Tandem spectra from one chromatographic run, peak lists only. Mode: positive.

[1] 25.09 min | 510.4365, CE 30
62.424  84
134.108  100
142.845  79
149.930  79
346.599  92

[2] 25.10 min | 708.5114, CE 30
283.713  29
495.267  81
551.330  100
607.395  64
663.467  33

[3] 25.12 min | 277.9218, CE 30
107.967  100
131.932  22
132.139  21
146.154  35

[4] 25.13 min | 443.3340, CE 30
55.974  13
379.798  13
432.197  11
443.333  100

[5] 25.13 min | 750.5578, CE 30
81.013  2
88.112  100
157.993  2
240.245  2
445.715  2

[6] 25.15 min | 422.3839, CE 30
74.662  99
118.803  99
361.000  100

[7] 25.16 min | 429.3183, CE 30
73.011  42
124.837  31
152.841  34
294.827  34
385.727  35
429.321  100

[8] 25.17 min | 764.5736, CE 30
102.128  100
308.451  3
314.765  3

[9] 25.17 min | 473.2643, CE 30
59.060  100
237.138  19
271.794  15

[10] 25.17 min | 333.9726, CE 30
65.018  47
66.410  40
93.677  41
104.993  100
127.374  52
127.387  45
248.600  38

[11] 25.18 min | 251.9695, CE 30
65.382  36
65.411  35
66.807  28
68.731  34
102.128  100
102.313  33
143.214  31

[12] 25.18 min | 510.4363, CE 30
54.289  100
60.698  94
65.405  79
68.320  97
81.261  78
94.824  79
124.851  91
133.699  83
173.764  92
176.915  91
334.727  100

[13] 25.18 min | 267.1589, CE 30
54.205  92
62.699  85
67.453  95
73.758  84
74.319  81
77.512  83
84.400  81
102.339  85
111.862  100
121.422  93
217.287  80

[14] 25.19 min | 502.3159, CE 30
54.327  58
84.630  66
88.112  100
90.952  64
287.119  62
390.629  65

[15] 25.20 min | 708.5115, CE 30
96.020  34
100.863  41
164.200  33
179.024  38
495.268  73
551.328  100
599.358  40
607.397  55
663.460  44

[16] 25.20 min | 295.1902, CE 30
51.388  94
53.175  95
100.892  100
152.986  96

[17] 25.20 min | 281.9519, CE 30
82.242  40
95.438  49
96.500  52
102.126  47
104.992  100
128.388  41

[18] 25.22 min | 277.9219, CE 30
91.475  21
96.046  22
96.191  20
107.967  100
137.635  25
146.154  34
185.506  25
246.401  26

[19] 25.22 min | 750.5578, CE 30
88.112  100
101.335  2
131.715  2
228.312  2
419.239  2
600.583  2

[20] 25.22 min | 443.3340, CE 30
71.070  16
188.851  15
209.028  16
258.227  15
443.334  100

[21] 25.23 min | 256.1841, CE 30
105.132  61
178.882  65
194.009  75
245.270  60
256.184  100

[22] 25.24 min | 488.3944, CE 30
52.583  97
52.608  86
54.127  84
70.873  98
77.853  81
81.531  90
105.563  100
132.381  75
149.643  82
162.339  88
263.492  86
485.592  89

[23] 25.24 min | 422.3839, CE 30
54.711  72
55.652  72
57.393  61
68.264  74
96.747  78
117.333  100

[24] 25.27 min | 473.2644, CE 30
59.060  100
72.088  22
285.310  21

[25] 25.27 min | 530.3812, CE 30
98.108  83
111.801  100
235.558  90
286.339  86
430.601  83

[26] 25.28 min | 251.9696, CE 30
83.723  23
87.510  24
89.411  23
102.128  100
142.443  25

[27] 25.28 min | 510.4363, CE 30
55.965  98
87.984  99
238.105  100
240.828  92
274.079  97
335.126  98

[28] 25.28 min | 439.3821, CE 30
54.802  81
76.150  84
89.060  100
97.031  99
219.508  83
314.509  78

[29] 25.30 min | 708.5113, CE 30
91.950  26
133.053  23
248.023  23
292.690  28
361.092  22
495.265  100
551.330  99
607.390  53
641.668  23

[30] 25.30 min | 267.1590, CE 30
58.687  87
76.206  89
80.527  89
153.911  100
233.755  89

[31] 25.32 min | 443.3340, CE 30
60.496  17
80.653  16
89.251  17
107.178  19
108.892  17
154.727  16
378.298  18
443.336  100

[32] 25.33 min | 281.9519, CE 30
104.992  100
120.716  26
139.101  30
144.658  30
217.874  35

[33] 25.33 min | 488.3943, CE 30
84.142  79
148.527  76
185.420  100
282.191  80
478.490  81

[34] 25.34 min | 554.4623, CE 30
196.702  100
278.516  93

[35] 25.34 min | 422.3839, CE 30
66.372  85
83.165  92
100.293  85
105.681  100
190.864  91

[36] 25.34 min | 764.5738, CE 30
102.127  100
232.661  3
235.026  3
400.450  3

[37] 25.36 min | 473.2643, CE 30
57.289  18
59.060  100
81.569  18
124.522  20

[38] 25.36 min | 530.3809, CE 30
119.536  92
143.756  91
389.103  100

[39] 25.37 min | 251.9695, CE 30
88.112  22
102.128  100
162.138  22
194.115  22
229.085  24

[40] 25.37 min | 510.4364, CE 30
54.504  100
70.814  79
76.157  79
135.792  72
177.111  73

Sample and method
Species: Caenorhabditis elegans
Acquired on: Thermo Orbitrap ID-X Tribrid
Study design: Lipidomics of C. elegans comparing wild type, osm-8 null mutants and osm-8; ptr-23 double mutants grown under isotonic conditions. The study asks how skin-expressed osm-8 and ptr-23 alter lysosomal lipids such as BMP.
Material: whole worms (day 1 adults)
Method: positive mode lipidomics, C18
Medium: NGM plates with OP50, 51 mM NaCl
Genotype: osm-8(dr170) mutant
Time: day 1 adult
Dataset: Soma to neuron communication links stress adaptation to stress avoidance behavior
